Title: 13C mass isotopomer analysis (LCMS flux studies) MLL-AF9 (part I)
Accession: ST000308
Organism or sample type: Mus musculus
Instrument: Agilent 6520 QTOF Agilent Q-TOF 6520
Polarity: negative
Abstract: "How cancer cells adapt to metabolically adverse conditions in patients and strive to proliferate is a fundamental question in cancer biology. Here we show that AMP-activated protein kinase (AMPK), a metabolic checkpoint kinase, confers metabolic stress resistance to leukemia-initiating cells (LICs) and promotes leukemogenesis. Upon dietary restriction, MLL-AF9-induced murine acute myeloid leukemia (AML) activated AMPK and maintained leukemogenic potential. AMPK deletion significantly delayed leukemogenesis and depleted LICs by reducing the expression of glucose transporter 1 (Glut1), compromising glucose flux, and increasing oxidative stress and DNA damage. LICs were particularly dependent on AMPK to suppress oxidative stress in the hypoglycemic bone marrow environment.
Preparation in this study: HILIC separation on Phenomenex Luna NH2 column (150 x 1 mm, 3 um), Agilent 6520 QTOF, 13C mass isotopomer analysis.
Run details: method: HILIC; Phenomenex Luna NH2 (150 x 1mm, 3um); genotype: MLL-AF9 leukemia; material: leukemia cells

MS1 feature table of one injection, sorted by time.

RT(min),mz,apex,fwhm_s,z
8.13,401.048,1.3e3,63,-
8.14,208.934,3.2e3,27,-
8.14,261.056,2.3e3,51,-
8.14,635.517,1.4e3,7,-
8.16,249.030,5.3e3,35,-
8.18,580.504,4.4e3,65,1
8.18,673.482,3.4e3,66,1
8.18,702.540,1.7e3,41,1
8.18,272.982,1.4e3,7,-
8.19,750.548,3.3e3,89,-
8.19,830.574,3.0e3,111,-
8.19,849.632,2.5e3,23,-
8.19,465.143,2.3e3,7,-
8.19,326.035,1.9e3,66,-
8.19,648.471,1.8e3,60,-
8.19,719.461,1.5e3,32,-
8.21,821.555,5.5e3,69,-
8.21,889.609,5.3e3,112,-
8.21,871.571,4.5e3,60,1
8.21,749.535,4.4e3,92,-
8.21,678.456,3.5e3,79,-
8.21,734.505,2.7e3,14,-
8.21,582.510,2.7e3,82,1
8.21,801.564,2.2e3,62,-
8.23,270.975,4.8e3,17,1
8.23,822.572,2.9e3,124,-
8.23,395.276,1.4e3,17,-
8.23,235.038,1.4e3,8,-
8.23,269.978,1.4e3,41,-
8.24,677.464,3.9e3,65,-
8.24,755.535,3.6e3,76,1
8.24,173.091,2.5e3,16,-
8.24,345.088,2.5e3,17,-
8.24,633.499,1.9e3,52,-
8.24,225.023,1.7e3,10,-
8.24,671.462,1.5e3,5,1
8.24,697.174,1.3e3,83,-
8.26,734.499,2.9e3,24,-
8.26,293.035,2.3e3,16,-
8.26,850.625,1.9e3,11,-
8.26,645.453,1.9e3,54,-
8.26,671.610,1.6e3,44,-
8.26,347.090,1.3e3,31,-
8.28,217.116,3.9e3,28,-
8.28,74.025,3.6e3,29,-
8.28,982.570,3.2e3,23,-
8.28,932.555,2.1e3,23,-
8.28,907.538,2.0e3,28,-
8.28,272.979,1.8e3,37,-
8.28,852.607,1.7e3,27,-
8.28,285.101,1.7e3,12,-
8.29,218.078,4.3e3,7,-
8.29,198.989,2.0e3,20,-
8.29,582.154,1.6e3,9,-
8.29,845.569,1.5e3,32,-
8.29,310.083,1.3e3,9,-
8.29,280.978,1.3e3,24,-
8.29,909.541,1.2e3,26,1
8.31,785.515,4.8e3,49,1
8.31,311.089,1.3e3,20,-
8.33,130.990,1.7e3,16,-
8.33,503.170,1.6e3,11,-
8.33,392.119,1.4e3,21,-
8.34,826.591,3.3e3,114,-
8.34,628.542,1.3e3,27,1
8.34,138.970,1.3e3,15,-
8.36,215.071,3.7e3,22,-
8.36,309.081,3.4e3,33,1
8.36,581.150,2.7e3,12,-
8.36,831.574,1.6e3,80,-
8.36,702.543,1.3e3,41,-
8.38,626.535,3.0e3,25,1
8.38,958.570,2.3e3,30,-
8.38,295.040,2.2e3,9,-
8.38,198.991,2.0e3,10,-
8.38,186.111,1.8e3,10,-
8.38,150.995,1.3e3,27,-
8.39,217.073,2.5e3,5,-
8.39,852.611,2.1e3,64,-
8.39,581.070,1.6e3,14,-
8.41,148.990,3.9e3,28,-
8.43,808.536,2.2e3,33,-
8.43,278.113,1.8e3,37,-
8.44,679.458,1.4e3,32,-
8.46,495.187,1.5e3,26,1
8.48,782.522,2.6e3,10,-
8.48,443.233,1.8e3,18,-
8.48,816.568,1.5e3,53,-
8.48,652.457,1.5e3,37,-
8.48,89.024,1.3e3,32,-
8.49,205.016,3.1e3,10,-
8.49,660.577,2.6e3,37,-
8.49,582.147,1.3e3,22,-
8.49,842.580,1.3e3,42,-
8.49,503.162,1.3e3,4,-
8.53,650.459,3.0e3,41,1
8.53,823.558,1.4e3,51,-
8.53,172.955,1.3e3,6,-
8.54,115.020,5.2e3,29,-
8.54,114.024,1.8e3,20,-
